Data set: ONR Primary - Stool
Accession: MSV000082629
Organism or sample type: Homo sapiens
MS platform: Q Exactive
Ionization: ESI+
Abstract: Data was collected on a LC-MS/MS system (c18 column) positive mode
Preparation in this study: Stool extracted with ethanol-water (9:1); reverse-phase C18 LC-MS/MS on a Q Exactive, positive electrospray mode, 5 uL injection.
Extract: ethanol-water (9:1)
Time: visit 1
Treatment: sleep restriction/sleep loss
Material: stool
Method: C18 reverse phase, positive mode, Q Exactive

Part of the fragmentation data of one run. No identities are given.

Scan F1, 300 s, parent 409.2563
strong (>30%): 409.262
medium (5-30%): 262.253 164.436 91.325 90.789 86.841
weak (<5%): 61.243 56.764

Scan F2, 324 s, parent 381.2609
strong (>30%): 381.263
weak (<5%): 167.070 145.048 136.154 107.086

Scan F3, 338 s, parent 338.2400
strong (>30%): 338.238
medium (5-30%): 240.197 95.085 68.945

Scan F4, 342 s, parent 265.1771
strong (>30%): 265.177
medium (5-30%): 134.105 95.085 93.070 81.070 69.070 67.054 57.070

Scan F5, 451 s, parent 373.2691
strong (>30%): 373.269
weak (<5%): 283.255 123.945 111.063 53.072

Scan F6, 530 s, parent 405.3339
strong (>30%): 149.057
medium (5-30%): 405.336
weak (<5%): 360.320 150.060 81.070
